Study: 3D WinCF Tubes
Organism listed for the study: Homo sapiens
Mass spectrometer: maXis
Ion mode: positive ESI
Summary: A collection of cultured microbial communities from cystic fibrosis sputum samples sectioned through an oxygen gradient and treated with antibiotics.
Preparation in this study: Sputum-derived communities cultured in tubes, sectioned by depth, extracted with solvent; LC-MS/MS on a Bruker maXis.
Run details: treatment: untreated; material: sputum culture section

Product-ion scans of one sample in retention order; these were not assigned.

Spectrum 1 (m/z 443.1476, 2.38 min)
97.0284 [164] / 110.0719 [147] / 121.1168 [175]
126.0894 [143] / 138.0554 [147] / 154.1091 [147]
177.1068 [150] / 205.1139 [150] / 233.0665 [1000]
234.0708 [214] / 264.1269 [152] / 390.6844 [141]
402.1186 [157] / 438.1508 [143]

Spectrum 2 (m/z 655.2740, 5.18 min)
218.8719 [89] / 300.0748 [63] / 344.9037 [66]
367.2125 [66] / 376.8634 [78] / 384.7772 [75]
409.1687 [112] / 415.0687 [84] / 425.1572 [79]
451.3094 [68] / 489.2030 [83] / 543.1193 [73]
645.3159 [64] / 655.2742 [1000]

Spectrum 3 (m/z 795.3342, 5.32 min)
142.9376 [50] / 187.0688 [55] / 280.8875 [47]
340.3011 [47] / 367.2549 [49] / 409.1612 [1000]
410.1651 [316] / 410.2195 [85] / 411.1633 [119]
414.1545 [58] / 451.1454 [54] / 525.1157 [56]
654.7744 [59] / 737.8228 [50]

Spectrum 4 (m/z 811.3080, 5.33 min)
114.0492 [110] / 163.0631 [131] / 262.3176 [104]
319.9716 [113] / 323.1620 [120] / 331.1192 [103]
348.2126 [103] / 387.8175 [113] / 410.1631 [179]
425.1375 [1000] / 426.1394 [370] / 427.1326 [198]
534.7716 [119] / 698.9625 [115]

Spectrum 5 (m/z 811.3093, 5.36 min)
184.0738 [53] / 202.0196 [50] / 217.9968 [43]
369.2540 [43] / 391.4512 [39] / 409.1684 [58]
410.1637 [49] / 423.8227 [45] / 425.1371 [1000]
426.1367 [227] / 427.1387 [107] / 427.2756 [43]
428.1368 [58] / 481.1034 [42]

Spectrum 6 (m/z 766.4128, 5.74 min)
142.9992 [125] / 201.1246 [101] / 277.0755 [117]
298.2012 [123] / 308.1628 [116] / 315.0935 [107]
348.7281 [130] / 352.2120 [279] / 354.2103 [98]
437.1946 [1000] / 438.1913 [496] / 439.1943 [125]
453.1697 [114] / 762.5132 [105]

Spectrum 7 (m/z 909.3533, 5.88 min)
233.7969 [86] / 252.2609 [86] / 437.1922 [1000]
438.1945 [385] / 493.1345 [100] / 495.1532 [132]
496.1461 [86] / 497.1319 [92] / 497.1598 [88]
497.3361 [97] / 499.1199 [171] / 512.1500 [91]
577.5076 [164] / 663.2097 [100]

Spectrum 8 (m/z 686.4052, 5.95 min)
117.9608 [74] / 180.1142 [63] / 184.0790 [82]
214.9489 [72] / 264.2786 [71] / 270.1852 [1000]
270.2301 [62] / 271.1876 [166] / 272.2014 [846]
273.2043 [172] / 274.2093 [81] / 371.0934 [64]
437.2001 [112] / 492.8199 [62]

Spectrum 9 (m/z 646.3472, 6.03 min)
127.0420 [241] / 142.9469 [221] / 145.1132 [228]
265.2749 [251] / 313.2858 [225] / 315.1061 [906]
315.1676 [225] / 316.1121 [221] / 353.2316 [1000]
354.2281 [339] / 437.1876 [225] / 475.2157 [388]
499.2869 [456] / 646.3542 [573]

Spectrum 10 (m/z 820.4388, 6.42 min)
73.9762 [100] / 111.0465 [134] / 112.0496 [103]
148.0659 [121] / 184.0730 [1000] / 192.1519 [98]
313.2797 [112] / 381.2643 [251] / 461.1569 [118]
491.1266 [105] / 498.2648 [244] / 673.3780 [130]
776.4146 [119] / 820.4312 [214]

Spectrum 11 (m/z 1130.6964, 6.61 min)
172.1445 [23] / 309.3297 [23] / 311.3852 [25]
339.2864 [167] / 340.2944 [30] / 341.2955 [70]
419.2509 [30] / 462.2998 [170] / 463.2978 [75]
463.3403 [31] / 480.3079 [1000] / 481.3112 [301]
482.3150 [95] / 482.3602 [106]

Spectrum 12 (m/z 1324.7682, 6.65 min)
111.0411 [19] / 147.0656 [15] / 171.1350 [26]
189.1461 [20] / 293.1232 [51] / 294.1248 [15]
359.2790 [106] / 360.2821 [75] / 361.2859 [22]
668.4133 [19] / 673.3781 [1000] / 674.3806 [232]
675.3820 [94] / 676.3887 [23]

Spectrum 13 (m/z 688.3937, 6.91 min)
211.1254 [176] / 239.2323 [148] / 315.1041 [627]
316.1049 [144] / 357.1831 [180] / 371.1942 [211]
395.2750 [527] / 396.2805 [256] / 503.2398 [385]
541.3337 [402] / 542.3363 [277] / 547.4772 [145]
549.4875 [385] / 688.3962 [1000]

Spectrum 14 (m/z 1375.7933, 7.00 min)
189.1467 [79] / 190.1505 [42] / 197.1519 [63]
198.1597 [44] / 257.1078 [48] / 293.1221 [172]
385.2923 [179] / 386.2943 [86] / 677.4067 [55]
694.4406 [66] / 695.4500 [40] / 699.3922 [1000]
700.3915 [369] / 701.3942 [105]

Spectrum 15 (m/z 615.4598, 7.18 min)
81.0685 [176] / 104.1023 [151] / 126.0534 [137]
132.8909 [160] / 149.0209 [146] / 275.2054 [144]
319.2230 [1000] / 319.2813 [137] / 320.2190 [204]
321.2366 [139] / 335.1565 [144] / 343.1078 [137]
466.2325 [146] / 471.3631 [141]

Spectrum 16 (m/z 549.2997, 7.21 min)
86.1022 [148] / 104.1022 [162] / 104.9896 [244]
148.0807 [148] / 184.0713 [362] / 215.1350 [139]
233.1118 [260] / 242.2826 [190] / 308.9443 [144]
379.1700 [1000] / 380.1722 [232] / 402.3248 [148]
487.2801 [281] / 547.3612 [153]

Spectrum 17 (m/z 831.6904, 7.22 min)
111.0415 [63] / 120.0955 [94] / 165.1687 [66]
184.0730 [1000] / 252.2634 [73] / 283.0147 [82]
352.7818 [64] / 396.2354 [64] / 479.3246 [63]
508.3587 [67] / 512.3151 [103] / 630.6153 [87]
630.6575 [65] / 631.6124 [107]

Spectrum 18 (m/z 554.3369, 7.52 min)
98.0668 [136] / 102.0898 [156] / 169.0461 [152]
211.1294 [896] / 212.1327 [162] / 233.0249 [123]
357.1863 [610] / 358.1927 [228] / 370.3385 [123]
405.2129 [127] / 407.2762 [1000] / 408.2818 [323]
417.8227 [142] / 554.3370 [567]

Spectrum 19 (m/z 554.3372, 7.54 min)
112.1082 [165] / 175.1232 [195] / 184.0785 [173]
187.0558 [255] / 211.1291 [1000] / 261.2521 [173]
289.1120 [192] / 357.1847 [679] / 358.1887 [338]
369.3373 [190] / 407.2760 [775] / 408.2736 [349]
448.7109 [148] / 554.3345 [789]

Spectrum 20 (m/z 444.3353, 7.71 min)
112.0473 [705] / 189.0284 [589] / 196.0762 [568]
209.1015 [579] / 233.1130 [579] / 241.1762 [547]
246.1224 [726] / 247.1776 [632] / 250.2500 [568]
260.0905 [558] / 364.3000 [568] / 368.3330 [589]
441.3515 [600] / 444.3369 [1000]

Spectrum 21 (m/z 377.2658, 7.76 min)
106.0382 [447] / 142.0782 [326] / 161.0786 [424]
174.9490 [530] / 182.0841 [364] / 195.0923 [1000]
196.0943 [508] / 261.2010 [379] / 263.0646 [364]
264.2718 [500] / 334.2728 [371] / 337.1868 [333]
341.1701 [326] / 359.3503 [341]

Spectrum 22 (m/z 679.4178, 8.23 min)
115.0767 [161] / 136.0769 [147] / 184.0672 [254]
248.2481 [164] / 264.2686 [249] / 266.1365 [138]
325.1873 [169] / 495.2691 [166] / 518.5019 [143]
519.4313 [154] / 529.3414 [171] / 551.3238 [219]
664.4583 [143] / 679.4187 [1000]

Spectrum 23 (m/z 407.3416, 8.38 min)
100.0732 [35] / 150.0784 [35] / 181.0971 [44]
182.0831 [170] / 184.0699 [90] / 195.0921 [99]
251.0430 [32] / 264.2659 [80] / 265.2733 [33]
267.1559 [35] / 293.2003 [34] / 321.8156 [33]
347.0444 [40] / 407.3412 [1000]

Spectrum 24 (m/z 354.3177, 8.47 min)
82.0595 [115] / 85.0432 [111] / 91.0488 [128]
98.9824 [120] / 101.0420 [103] / 124.9970 [208]
179.1014 [120] / 184.0709 [1000] / 185.0742 [103]
255.0940 [103] / 256.2717 [130] / 259.1423 [115]
264.2649 [361] / 285.1474 [120]

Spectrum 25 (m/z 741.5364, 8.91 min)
164.0066 [927] / 184.0716 [246] / 381.2964 [629]
382.2999 [306] / 385.2381 [361] / 558.4836 [231]
577.5175 [257] / 599.5038 [371] / 601.5205 [323]
603.5330 [1000] / 604.5306 [273] / 682.4805 [344]
697.4783 [292] / 741.5298 [218]

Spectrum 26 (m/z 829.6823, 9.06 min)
131.0319 [36] / 139.1151 [30] / 184.0725 [1000]
185.0740 [103] / 239.2320 [29] / 264.2654 [103]
310.2035 [30] / 551.4980 [56] / 575.5172 [46]
648.6162 [50] / 689.6385 [66] / 762.4930 [30]
771.4827 [33] / 814.7009 [35]

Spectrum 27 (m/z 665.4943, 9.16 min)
93.0709 [181] / 133.0883 [198] / 169.9917 [186]
252.2672 [245] / 261.2432 [186] / 264.2681 [329]
265.2715 [336] / 282.2751 [212] / 410.2555 [221]
495.2633 [212] / 503.5056 [200] / 551.3286 [205]
662.6069 [174] / 665.4954 [1000]

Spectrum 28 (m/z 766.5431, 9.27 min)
101.0660 [213] / 164.0072 [437] / 184.0723 [1000]
194.9974 [222] / 313.2715 [190] / 577.5163 [532]
578.5250 [285] / 579.5264 [258] / 623.5049 [219]
624.5097 [274] / 625.5250 [213] / 723.4711 [222]
762.4990 [360] / 766.5331 [296]

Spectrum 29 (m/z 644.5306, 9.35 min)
133.0858 [86] / 137.0921 [91] / 199.1109 [87]
203.0716 [97] / 252.2762 [80] / 264.2688 [212]
291.2423 [84] / 295.0817 [82] / 337.2269 [86]
342.2982 [80] / 370.3044 [86] / 379.2064 [91]
642.5649 [83] / 644.5289 [1000]

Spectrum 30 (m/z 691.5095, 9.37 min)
115.0724 [76] / 123.1134 [120] / 184.0464 [75]
184.0719 [119] / 207.1800 [83] / 238.2247 [79]
264.2666 [87] / 353.2284 [141] / 409.2472 [109]
549.4678 [94] / 549.5115 [76] / 551.5001 [238]
689.4993 [290] / 691.5056 [1000]

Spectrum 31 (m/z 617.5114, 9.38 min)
115.0766 [142] / 117.0986 [112] / 161.1366 [112]
197.1744 [132] / 219.1836 [115] / 247.2558 [121]
261.2909 [122] / 262.1270 [130] / 278.2378 [114]
335.2175 [285] / 367.3189 [114] / 464.3629 [117]
615.5786 [535] / 617.5087 [1000]

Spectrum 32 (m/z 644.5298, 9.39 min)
82.0740 [227] / 93.0668 [261] / 123.0384 [180]
133.0846 [227] / 151.0834 [190] / 213.0931 [214]
264.2666 [242] / 279.2335 [354] / 282.1010 [205]
315.2236 [224] / 369.1843 [205] / 373.2327 [270]
641.4659 [183] / 644.5286 [1000]

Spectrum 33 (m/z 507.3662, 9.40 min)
155.0060 [164] / 179.1201 [137] / 195.0970 [218]
198.2422 [160] / 251.1219 [137] / 297.2541 [132]
308.2880 [164] / 352.1886 [148] / 375.1670 [160]
381.3375 [169] / 463.3454 [171] / 465.3702 [160]
481.2635 [141] / 507.3621 [1000]

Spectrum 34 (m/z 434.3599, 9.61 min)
97.0655 [164] / 102.0899 [197] / 123.0870 [174]
154.0793 [144] / 165.1179 [166] / 214.0753 [134]
243.0726 [149] / 282.2114 [161] / 282.2748 [146]
324.1236 [149] / 348.3271 [144] / 392.3159 [481]
393.3102 [219] / 434.3614 [1000]

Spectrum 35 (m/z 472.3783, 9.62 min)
86.0933 [93] / 93.0669 [104] / 103.0523 [207]
107.0437 [100] / 120.0794 [1000] / 132.0969 [92]
135.1140 [100] / 146.8859 [95] / 166.0567 [89]
166.0843 [547] / 347.2261 [115] / 405.2215 [89]
427.2831 [101] / 431.3403 [107]

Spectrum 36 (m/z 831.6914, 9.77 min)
104.1084 [130] / 184.0723 [1000] / 185.0790 [174]
239.9337 [116] / 264.2671 [298] / 265.2748 [175]
283.9939 [188] / 384.3831 [136] / 385.3698 [129]
631.6201 [126] / 648.6273 [169] / 649.6263 [181]
689.6478 [180] / 762.5082 [118]

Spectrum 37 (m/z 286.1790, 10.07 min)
104.0535 [80] / 132.0418 [88] / 146.0572 [313]
147.0647 [218] / 175.0613 [1000] / 176.0650 [307]
186.0528 [807] / 187.0573 [128] / 188.0682 [547]
189.0722 [104] / 200.0646 [139] / 202.0845 [182]
207.0595 [78] / 286.1774 [213]

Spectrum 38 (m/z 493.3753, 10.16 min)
142.0614 [96] / 253.0358 [127] / 263.1318 [100]
309.1038 [249] / 320.2905 [88] / 365.1630 [160]
405.3280 [1000] / 406.3248 [465] / 433.3198 [630]
434.3267 [352] / 451.3345 [165] / 452.3321 [147]
454.3225 [114] / 490.4134 [86]

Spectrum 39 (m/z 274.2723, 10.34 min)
93.0571 [132] / 107.0825 [134] / 146.0575 [529]
147.0665 [139] / 148.0862 [263] / 172.0870 [136]
174.0479 [132] / 175.0602 [1000] / 176.0686 [234]
188.0667 [256] / 202.0809 [165] / 216.1010 [158]
216.1506 [144] / 230.1355 [227]

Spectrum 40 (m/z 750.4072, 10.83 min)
87.0422 [60] / 164.0080 [100] / 184.0749 [181]
239.2324 [73] / 575.4980 [124] / 577.5244 [81]
615.4996 [76] / 620.6254 [54] / 709.3813 [1000]
710.3864 [413] / 711.3782 [482] / 712.3904 [184]
713.3878 [51] / 747.4940 [51]

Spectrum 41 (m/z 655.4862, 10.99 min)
89.0546 [122] / 92.0549 [124] / 124.1188 [149]
133.0808 [158] / 264.2624 [171] / 289.1927 [145]
291.1534 [124] / 323.3035 [139] / 401.1845 [147]
588.5295 [388] / 589.5278 [188] / 612.5233 [139]
653.6400 [139] / 655.4880 [1000]

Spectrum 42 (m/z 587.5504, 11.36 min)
98.0671 [102] / 145.9936 [97] / 217.1230 [105]
239.2389 [121] / 241.1892 [83] / 322.3158 [81]
337.1729 [78] / 445.0606 [94] / 453.3819 [97]
493.9154 [89] / 504.8881 [89] / 559.4703 [105]
585.5126 [75] / 587.5479 [1000]

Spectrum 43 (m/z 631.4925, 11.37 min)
77.0373 [55] / 95.0802 [65] / 135.1144 [104]
145.1064 [60] / 166.1700 [58] / 313.2771 [104]
315.2944 [56] / 319.2277 [101] / 321.2307 [56]
337.2716 [86] / 376.2762 [66] / 575.5031 [101]
629.4724 [188] / 631.4925 [1000]

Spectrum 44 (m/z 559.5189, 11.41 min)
87.0423 [137] / 121.0468 [154] / 157.8281 [126]
199.1393 [130] / 204.0675 [137] / 265.2686 [128]
273.1815 [130] / 288.2043 [145] / 322.3441 [171]
503.8029 [149] / 536.8559 [149] / 556.5819 [211]
557.2997 [154] / 559.5165 [1000]

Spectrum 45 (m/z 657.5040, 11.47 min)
93.0692 [98] / 101.0697 [103] / 127.1109 [86]
229.1442 [105] / 265.2673 [97] / 266.0222 [92]
319.2221 [152] / 337.3098 [95] / 339.2852 [240]
461.1415 [114] / 602.5161 [95] / 614.5021 [106]
655.5811 [155] / 657.5062 [1000]

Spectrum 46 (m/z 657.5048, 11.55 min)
79.0512 [80] / 119.0858 [61] / 122.1182 [65]
147.1192 [62] / 161.1136 [62] / 181.0833 [55]
221.1920 [62] / 319.2227 [97] / 320.2227 [118]
339.2867 [131] / 340.2922 [62] / 375.2411 [83]
655.4962 [117] / 657.5036 [1000]

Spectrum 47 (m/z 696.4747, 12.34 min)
99.0794 [82] / 145.0820 [72] / 158.1278 [82]
173.1186 [73] / 195.1700 [77] / 203.1312 [94]
231.1536 [72] / 261.1627 [70] / 265.2521 [72]
477.4774 [72] / 553.8272 [84] / 560.5014 [1000]
561.5051 [498] / 591.1556 [72]

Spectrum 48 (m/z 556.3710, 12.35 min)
150.0664 [758] / 167.9218 [729] / 185.1245 [658]
249.9956 [1000] / 295.0888 [858] / 299.0599 [672]
300.0577 [858] / 312.2872 [672] / 355.0712 [900]
383.8420 [672] / 472.7284 [672] / 519.2596 [700]
552.6302 [729] / 553.6401 [686]

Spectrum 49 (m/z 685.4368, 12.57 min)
177.1092 [49] / 226.9505 [38] / 440.2012 [40]
495.2451 [45] / 552.3333 [111] / 553.3341 [112]
560.5112 [38] / 608.3890 [60] / 609.3943 [69]
617.5057 [61] / 618.5161 [38] / 664.4469 [41]
665.4692 [87] / 685.4376 [1000]

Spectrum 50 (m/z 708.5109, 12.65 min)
495.2656 [721] / 496.2678 [112] / 510.5481 [117]
551.3252 [970] / 551.3970 [124] / 552.3296 [382]
553.3401 [109] / 607.3884 [990] / 608.3918 [620]
608.4926 [111] / 609.3974 [166] / 663.4537 [1000]
664.4573 [424] / 665.4587 [131]

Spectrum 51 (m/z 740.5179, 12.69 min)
120.9648 [432] / 164.0071 [1000] / 195.0031 [264]
575.5005 [334] / 577.5157 [362] / 597.4885 [255]
599.5026 [313] / 603.5335 [340] / 617.5209 [316]
671.6125 [280] / 695.4791 [325] / 697.4768 [435]
738.5057 [413] / 740.5145 [471]

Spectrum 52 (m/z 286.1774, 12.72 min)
66.0124 [167] / 103.0480 [162] / 131.0909 [155]
146.0591 [420] / 147.0605 [271] / 175.0622 [976]
176.0651 [186] / 176.0995 [157] / 186.0540 [1000]
188.0699 [430] / 199.0543 [205] / 200.0661 [222]
202.0872 [271] / 286.1791 [797]

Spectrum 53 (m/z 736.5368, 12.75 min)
120.9631 [222] / 124.0814 [240] / 164.0059 [1000]
495.2733 [295] / 551.3298 [201] / 575.5048 [222]
577.5172 [413] / 599.4968 [635] / 607.4058 [233]
617.4994 [611] / 668.5371 [229] / 671.6230 [337]
695.4631 [205] / 697.4783 [306]
